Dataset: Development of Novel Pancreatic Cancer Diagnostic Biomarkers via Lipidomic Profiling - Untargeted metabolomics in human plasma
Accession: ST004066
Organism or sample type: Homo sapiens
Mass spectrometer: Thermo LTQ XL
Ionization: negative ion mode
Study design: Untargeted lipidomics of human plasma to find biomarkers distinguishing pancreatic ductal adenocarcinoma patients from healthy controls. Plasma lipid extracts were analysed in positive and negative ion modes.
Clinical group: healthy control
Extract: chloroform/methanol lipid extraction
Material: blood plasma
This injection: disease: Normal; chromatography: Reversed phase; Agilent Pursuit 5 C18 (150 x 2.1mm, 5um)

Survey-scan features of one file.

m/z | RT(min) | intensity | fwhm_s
271.2 | 4.30 | 8.2e5 | 4
277.2 | 4.33 | 7.5e4 | 3
524.3 | 4.35 | 2.0e5 | 5
436.3 | 4.36 | 1.4e5 | 4
201.1 | 4.36 | 3.4e4 | 3
465.3 | 4.37 | 9.7e4 | 7
554.3 | 4.39 | 1.6e5 | 5
297.2 | 4.39 | 7.1e4 | 4
187.1 | 4.39 | 5.0e4 | 11
159.1 | 4.39 | 3.6e4 | 3
113.0 | 4.41 | 8.2e5 | 19
103.0 | 4.41 | 1.3e5 | 16
175.0 | 4.41 | 4.3e4 | 8
181.0 | 4.42 | 1.8e5 | 18
249.0 | 4.42 | 1.6e5 | 17
316.9 | 4.42 | 6.7e4 | 8
238.9 | 4.42 | 4.8e4 | 8
526.3 | 4.44 | 1.1e5 | 4
479.4 | 4.45 | 9.0e4 | 9
735.6 | 4.45 | 6.8e4 | 7
363.2 | 4.47 | 1.8e5 | 4
365.2 | 4.47 | 5.7e4 | 6
327.2 | 4.48 | 1.6e6 | 4
395.2 | 4.48 | 1.2e5 | 4
283.2 | 4.48 | 8.9e4 | 3
187.1 | 4.50 | 3.8e4 | 2
669.6 | 4.51 | 5.4e4 | 5
509.3 | 4.52 | 7.1e4 | 2
303.2 | 4.55 | 4.6e5 | 5
659.5 | 4.55 | 1.4e5 | 8
465.3 | 4.56 | 5.7e5 | 7
391.3 | 4.57 | 1.6e5 | 2
327.3 | 4.59 | 1.2e5 | 5
313.3 | 4.59 | 1.1e5 | 5
279.2 | 4.60 | 8.4e5 | 4
299.3 | 4.60 | 1.4e5 | 4
445.3 | 4.60 | 9.3e4 | 4
325.2 | 4.60 | 9.2e4 | 2
363.2 | 4.61 | 1.9e5 | 4
568.4 | 4.62 | 1.9e6 | 5
480.3 | 4.62 | 4.4e5 | 5
329.2 | 4.63 | 8.2e4 | 4
744.4 | 4.64 | 1.0e5 | 5
558.3 | 4.64 | 8.7e4 | 5
636.3 | 4.65 | 6.6e4 | 7
250.1 | 4.65 | 4.0e4 | 4
173.1 | 4.71 | 1.1e5 | 9
187.1 | 4.71 | 5.8e4 | 8
505.3 | 4.71 | 4.6e4 | 3
213.0 | 4.71 | 4.6e4 | 11
313.3 | 4.71 | 4.6e4 | 4
493.4 | 4.71 | 4.2e4 | 3
159.1 | 4.71 | 4.0e4 | 7
145.1 | 4.72 | 4.4e4 | 8
201.1 | 4.72 | 4.4e4 | 6
299.3 | 4.78 | 2.2e5 | 6
479.3 | 4.78 | 1.9e5 | 6
238.9 | 4.79 | 4.8e4 | 5
441.4 | 4.83 | 2.1e5 | 2
313.3 | 4.83 | 7.4e4 | 6
255.2 | 4.84 | 3.4e5 | 4
441.3 | 4.84 | 9.1e4 | 4
301.2 | 4.85 | 7.1e4 | 3
249.0 | 4.86 | 2.8e5 | 14
327.3 | 4.86 | 1.7e5 | 11
316.9 | 4.86 | 1.2e5 | 14
447.3 | 4.87 | 6.6e4 | 5
493.3 | 4.91 | 2.4e5 | 8
331.3 | 4.91 | 9.7e4 | 2
344.0 | 4.91 | 6.6e4 | 13
281.2 | 4.92 | 9.5e5 | 4
181.0 | 4.92 | 2.9e5 | 14
317.2 | 4.92 | 1.4e5 | 4
355.3 | 4.92 | 1.3e5 | 12
341.3 | 4.92 | 1.3e5 | 14
507.3 | 4.92 | 1.1e5 | 6
369.3 | 4.92 | 1.0e5 | 14
409.4 | 4.92 | 7.0e4 | 3
113.0 | 4.93 | 1.2e6 | 10
139.0 | 4.93 | 6.0e4 | 12
425.4 | 4.94 | 7.4e4 | 3
395.3 | 4.94 | 7.2e4 | 7
595.5 | 4.94 | 6.1e4 | 4
397.4 | 4.95 | 1.8e5 | 4
393.3 | 4.96 | 2.3e5 | 10
334.3 | 4.96 | 1.7e5 | 4
229.2 | 5.00 | 4.8e4 | 4
173.1 | 5.02 | 1.3e5 | 22
187.1 | 5.02 | 7.0e4 | 22
145.1 | 5.02 | 5.1e4 | 21
159.1 | 5.02 | 4.5e4 | 4
201.1 | 5.03 | 5.3e4 | 22
293.2 | 5.03 | 3.8e4 | 3
377.3 | 5.06 | 1.6e5 | 5
387.3 | 5.07 | 6.4e4 | 3
130.0 | 5.08 | 4.7e4 | 22
564.3 | 5.10 | 7.4e5 | 5
346.2 | 5.10 | 7.0e5 | 5
238.9 | 5.10 | 6.0e4 | 12
103.0 | 5.11 | 1.3e5 | 19
170.9 | 5.11 | 4.0e4 | 3
465.3 | 5.15 | 6.5e4 | 19
250.1 | 5.15 | 3.1e4 | 11
493.3 | 5.15 | 3.1e4 | 6
409.3 | 5.16 | 5.1e4 | 3
411.4 | 5.18 | 1.1e5 | 5
243.2 | 5.19 | 3.0e4 | 10
229.2 | 5.25 | 4.0e4 | 15
159.1 | 5.27 | 3.6e4 | 15
215.2 | 5.27 | 2.9e4 | 9
157.0 | 5.30 | 2.6e4 | 5
491.3 | 5.33 | 5.8e4 | 3
527.3 | 5.34 | 3.5e4 | 3
411.4 | 5.38 | 7.6e4 | 9
319.2 | 5.41 | 5.7e4 | 4
283.3 | 5.42 | 3.2e5 | 5
329.3 | 5.42 | 7.4e4 | 5
383.4 | 5.42 | 6.9e4 | 11
367.2 | 5.42 | 6.3e4 | 5
397.4 | 5.42 | 6.1e4 | 10
370.3 | 5.42 | 6.0e4 | 6
425.4 | 5.42 | 3.4e4 | 3
372.3 | 5.43 | 1.9e5 | 5
369.3 | 5.43 | 6.7e4 | 17
374.3 | 5.43 | 5.5e4 | 3
353.3 | 5.44 | 5.0e4 | 4
173.1 | 5.47 | 7.7e4 | 4
293.2 | 5.47 | 5.6e4 | 26
187.1 | 5.47 | 5.6e4 | 6
229.2 | 5.47 | 4.9e4 | 5
243.2 | 5.47 | 4.3e4 | 8
201.1 | 5.47 | 4.3e4 | 4
257.2 | 5.47 | 4.2e4 | 6
271.2 | 5.47 | 3.9e4 | 4
285.2 | 5.47 | 3.5e4 | 5
299.3 | 5.47 | 3.2e4 | 4
187.1 | 5.50 | 3.3e4 | 3
115.2 | 5.53 | 4.0e4 | 10
145.8 | 5.53 | 3.4e4 | 10
447.4 | 5.53 | 2.6e4 | 4
139.0 | 5.54 | 7.3e4 | 17
213.0 | 5.54 | 4.6e4 | 110
91.0 | 5.54 | 4.0e4 | 20
165.0 | 5.54 | 3.9e4 | 12
433.3 | 5.54 | 2.6e4 | 4
405.3 | 5.55 | 4.2e4 | 6
885.5 | 5.56 | 2.2e5 | 9
344.0 | 5.56 | 6.9e4 | 30
419.3 | 5.56 | 2.7e4 | 5
465.3 | 5.57 | 3.0e4 | 21
861.5 | 5.63 | 5.1e4 | 13
115.2 | 5.72 | 2.0e4 | 5
243.2 | 5.79 | 2.4e4 | 11
187.1 | 5.82 | 3.6e4 | 17
257.2 | 5.86 | 2.4e4 | 29
285.2 | 5.86 | 2.0e4 | 8
215.2 | 5.87 | 2.4e4 | 29
299.3 | 5.87 | 1.9e4 | 6
355.3 | 5.88 | 2.6e4 | 4
381.3 | 5.90 | 3.0e4 | 3
187.1 | 5.91 | 4.1e4 | 23
169.0 | 5.91 | 3.7e4 | 87
201.1 | 5.91 | 3.4e4 | 37
159.1 | 5.91 | 2.9e4 | 59
243.2 | 5.91 | 2.4e4 | 19
173.1 | 5.93 | 7.4e4 | 60
229.2 | 5.93 | 3.3e4 | 38
103.0 | 5.97 | 6.5e4 | 25
130.0 | 5.97 | 4.3e4 | 18
238.9 | 5.97 | 2.9e4 | 22
157.0 | 5.97 | 2.3e4 | 20
249.0 | 6.05 | 1.2e5 | 24
316.9 | 6.05 | 4.9e4 | 20
729.6 | 6.06 | 4.0e4 | 6
699.6 | 6.06 | 2.7e4 | 3
145.1 | 6.08 | 3.3e4 | 58
91.0 | 6.08 | 2.5e4 | 24
787.5 | 6.11 | 1.9e4 | 4
719.5 | 6.15 | 1.9e5 | 7
643.6 | 6.18 | 2.9e4 | 3
653.6 | 6.19 | 7.4e4 | 6
131.1 | 6.19 | 2.0e4 | 32
745.5 | 6.25 | 2.7e5 | 8
813.5 | 6.26 | 2.0e4 | 7
111.0 | 6.26 | 1.6e4 | 4
554.5 | 6.33 | 2.8e4 | 4
316.9 | 6.36 | 2.1e4 | 12
243.2 | 6.36 | 1.5e4 | 7
249.0 | 6.37 | 6.7e4 | 16
157.0 | 6.37 | 2.5e4 | 18
130.0 | 6.37 | 2.2e4 | 6
103.0 | 6.39 | 3.1e4 | 11
138.0 | 6.39 | 2.4e4 | 39
580.5 | 6.45 | 2.6e4 | 4
733.5 | 6.49 | 5.8e4 | 7
774.5 | 6.49 | 2.3e4 | 6
215.2 | 6.53 | 1.3e4 | 6
800.5 | 6.56 | 4.8e4 | 5
129.0 | 6.63 | 2.4e4 | 13
824.5 | 6.64 | 1.4e5 | 9
251.1 | 6.64 | 1.0e4 | 5
250.1 | 6.71 | 7.1e4 | 39
155.0 | 6.71 | 3.8e4 | 40
850.6 | 6.71 | 1.5e4 | 10
239.1 | 6.72 | 1.7e4 | 35
249.0 | 6.73 | 1.6e4 | 5
826.6 | 6.74 | 5.6e4 | 6
111.0 | 6.74 | 1.8e4 | 12
737.5 | 6.80 | 1.1e4 | 5
91.0 | 6.81 | 2.9e4 | 10
747.6 | 6.82 | 3.3e5 | 7
850.6 | 6.94 | 1.1e5 | 9
762.5 | 6.97 | 1.8e4 | 6
773.6 | 7.02 | 1.6e4 | 7
776.5 | 7.02 | 1.4e4 | 6
181.0 | 7.02 | 1.0e4 | 13
826.6 | 7.07 | 1.3e5 | 8
828.6 | 7.07 | 1.7e4 | 8
582.5 | 7.10 | 2.2e4 | 7
827.6 | 7.11 | 7.2e4 | 8
103.0 | 7.11 | 4.7e4 | 15
145.8 | 7.14 | 1.0e4 | 13
852.6 | 7.15 | 1.0e4 | 7
802.6 | 7.23 | 1.5e5 | 13
129.0 | 7.28 | 3.4e4 | 30
138.0 | 7.28 | 7.8e3 | 7
746.5 | 7.33 | 1.7e4 | 7
828.6 | 7.38 | 5.7e4 | 20
159.1 | 7.39 | 1.3e4 | 9
249.0 | 7.44 | 2.2e4 | 10
852.6 | 7.45 | 2.5e4 | 6
810.6 | 7.45 | 1.2e4 | 4
103.0 | 7.52 | 4.1e4 | 10
772.5 | 7.53 | 2.7e4 | 4
293.2 | 7.53 | 1.9e4 | 3
722.5 | 7.54 | 3.1e5 | 5
495.3 | 7.54 | 5.9e4 | 12
469.3 | 7.54 | 4.5e4 | 12
299.3 | 7.54 | 1.9e4 | 3
423.4 | 7.56 | 2.3e4 | 4
748.5 | 7.64 | 3.6e5 | 8
113.0 | 7.66 | 1.8e6 | 8
130.0 | 7.66 | 6.1e4 | 7
157.0 | 7.67 | 5.2e4 | 7
127.0 | 7.67 | 5.1e4 | 6
381.4 | 7.67 | 3.4e4 | 9
139.0 | 7.67 | 2.8e4 | 8
698.5 | 7.68 | 9.5e4 | 5
181.0 | 7.68 | 7.6e4 | 9
213.0 | 7.68 | 4.0e4 | 36
169.0 | 7.68 | 3.4e4 | 36
103.0 | 7.68 | 2.8e4 | 7
293.2 | 7.68 | 2.7e4 | 4
344.0 | 7.68 | 2.5e4 | 14
395.4 | 7.68 | 2.4e4 | 9
581.5 | 7.68 | 2.2e4 | 4
249.0 | 7.69 | 4.7e4 | 10
91.0 | 7.69 | 2.8e4 | 9
812.6 | 7.73 | 2.6e4 | 5
239.1 | 7.77 | 1.0e4 | 5
775.6 | 7.78 | 6.6e4 | 7
878.6 | 7.84 | 3.3e4 | 8
778.6 | 7.84 | 2.1e4 | 6
790.5 | 7.92 | 8.7e3 | 4
804.6 | 7.98 | 1.2e5 | 10
854.6 | 8.11 | 7.8e4 | 10
766.5 | 8.14 | 1.0e4 | 6
201.1 | 8.19 | 7.0e3 | 9
239.1 | 8.20 | 8.1e3 | 19
103.0 | 8.26 | 3.7e4 | 34
129.0 | 8.26 | 3.0e4 | 40
830.6 | 8.32 | 1.3e5 | 15
233.2 | 8.37 | 1.1e4 | 40
774.5 | 8.40 | 1.2e4 | 4
219.0 | 8.47 | 1.1e4 | 6
157.0 | 8.49 | 1.7e4 | 9
175.0 | 8.49 | 1.4e4 | 7
316.9 | 8.50 | 1.6e4 | 9
131.1 | 8.57 | 1.2e4 | 15
750.5 | 8.59 | 2.7e4 | 10
250.1 | 8.69 | 6.2e4 | 119
856.6 | 8.69 | 5.0e4 | 12
127.0 | 8.69 | 1.3e4 | 4
111.0 | 8.70 | 2.0e4 | 11
138.0 | 8.85 | 2.1e4 | 54
241.1 | 8.88 | 1.1e4 | 5
145.1 | 8.89 | 2.5e4 | 49
130.0 | 8.89 | 2.4e4 | 10
131.1 | 8.89 | 1.4e4 | 17
113.0 | 8.91 | 5.3e5 | 29
181.0 | 8.91 | 9.2e4 | 18
249.0 | 8.91 | 8.7e4 | 12
103.0 | 8.91 | 3.4e4 | 12
316.9 | 8.91 | 2.9e4 | 12
157.0 | 8.91 | 2.8e4 | 16
159.1 | 8.91 | 2.2e4 | 51
201.1 | 8.91 | 1.6e4 | 39
91.0 | 8.91 | 1.4e4 | 6
175.0 | 8.91 | 1.4e4 | 17
229.2 | 8.91 | 1.4e4 | 15
219.0 | 8.91 | 1.3e4 | 18
803.6 | 9.02 | 8.5e4 | 9
91.0 | 9.05 | 2.1e4 | 24
131.1 | 9.08 | 1.2e4 | 5
832.6 | 9.21 | 5.5e4 | 15
127.0 | 9.21 | 1.4e4 | 25
155.0 | 9.28 | 5.2e4 | 161
829.6 | 9.28 | 3.6e4 | 23
855.7 | 9.32 | 6.0e4 | 15
111.0 | 9.35 | 2.4e4 | 32
856.7 | 9.37 | 3.2e4 | 15
638.6 | 9.43 | 2.6e4 | 9
243.2 | 9.55 | 1.4e4 | 8
157.0 | 9.58 | 2.3e4 | 63
173.1 | 9.59 | 5.5e4 | 70
131.1 | 9.62 | 1.5e4 | 18
159.1 | 9.65 | 2.4e4 | 69
113.0 | 9.67 | 6.1e5 | 66
105.0 | 9.67 | 1.8e4 | 9
170.9 | 9.67 | 1.5e4 | 11
664.6 | 9.71 | 2.0e4 | 8
690.6 | 9.75 | 3.0e4 | 10
817.6 | 9.83 | 2.1e4 | 11
344.0 | 9.90 | 2.0e4 | 131
170.9 | 9.93 | 1.7e4 | 9
384.9 | 9.93 | 1.6e4 | 9
843.7 | 10.07 | 2.4e4 | 12
187.1 | 10.15 | 3.2e4 | 66
293.2 | 10.15 | 1.6e4 | 21
201.1 | 10.24 | 2.4e4 | 67
229.2 | 10.24 | 2.0e4 | 61
215.2 | 10.24 | 1.7e4 | 28
170.9 | 10.27 | 1.9e4 | 17
249.0 | 10.36 | 1.6e5 | 61
181.0 | 10.36 | 1.4e5 | 63
316.9 | 10.36 | 6.9e4 | 22
103.0 | 10.36 | 6.0e4 | 22
130.0 | 10.36 | 4.3e4 | 39
238.9 | 10.36 | 3.7e4 | 22
384.9 | 10.36 | 2.2e4 | 17
306.9 | 10.36 | 2.2e4 | 17
105.0 | 10.36 | 2.1e4 | 16
227.0 | 10.42 | 1.8e4 | 7
243.0 | 10.42 | 1.7e4 | 13
175.0 | 10.45 | 3.6e4 | 29
159.0 | 10.49 | 5.4e4 | 28
91.0 | 10.51 | 1.8e4 | 21
678.6 | 10.52 | 1.3e4 | 5
857.7 | 10.59 | 7.7e4 | 18
831.7 | 10.59 | 5.4e4 | 16
129.0 | 10.61 | 2.2e4 | 23
111.0 | 10.61 | 1.9e4 | 22
127.0 | 10.61 | 1.4e4 | 19
233.2 | 10.61 | 1.0e4 | 9
103.0 | 10.63 | 1.5e4 | 7
138.0 | 10.84 | 1.7e4 | 24
159.1 | 10.91 | 1.6e4 | 16
201.1 | 10.91 | 1.3e4 | 25
666.6 | 11.10 | 4.7e4 | 13
692.6 | 11.16 | 5.6e4 | 14
105.0 | 11.16 | 2.3e4 | 31
682.6 | 11.16 | 2.1e4 | 7
201.1 | 11.34 | 1.8e4 | 45
306.9 | 11.35 | 2.7e4 | 30
187.1 | 11.35 | 2.3e4 | 53
384.9 | 11.40 | 2.5e4 | 33
692.6 | 11.55 | 2.7e4 | 13
845.7 | 11.69 | 2.7e4 | 14
145.1 | 11.77 | 2.2e4 | 51
138.0 | 11.79 | 2.0e4 | 29
249.0 | 12.03 | 2.0e5 | 57
316.9 | 12.03 | 9.3e4 | 56
306.9 | 12.03 | 3.1e4 | 51
680.6 | 12.14 | 3.7e4 | 13
384.9 | 12.14 | 3.6e4 | 50
670.6 | 12.15 | 2.4e4 | 8
238.9 | 12.35 | 5.1e4 | 54
170.9 | 12.35 | 2.5e4 | 101
103.0 | 12.44 | 7.9e4 | 58
130.0 | 12.44 | 7.6e4 | 49
105.0 | 12.44 | 2.8e4 | 58
242.9 | 12.44 | 2.7e4 | 62
201.1 | 12.62 | 2.3e4 | 51
229.2 | 12.62 | 1.5e4 | 6
159.1 | 12.63 | 2.2e4 | 7
859.7 | 12.77 | 4.8e4 | 15
344.0 | 12.77 | 1.2e4 | 5
187.1 | 12.95 | 2.7e4 | 58
145.1 | 12.95 | 2.2e4 | 52
157.0 | 12.95 | 2.0e4 | 146
138.0 | 12.96 | 1.9e4 | 38
694.6 | 13.40 | 1.0e5 | 17
684.6 | 13.40 | 6.7e4 | 18
711.6 | 13.40 | 3.4e4 | 15
187.1 | 13.72 | 2.5e4 | 41
130.0 | 13.79 | 9.6e4 | 48
306.9 | 13.79 | 4.2e4 | 89
145.1 | 13.79 | 2.0e4 | 30
201.1 | 13.79 | 2.0e4 | 9
240.9 | 13.79 | 1.9e4 | 68
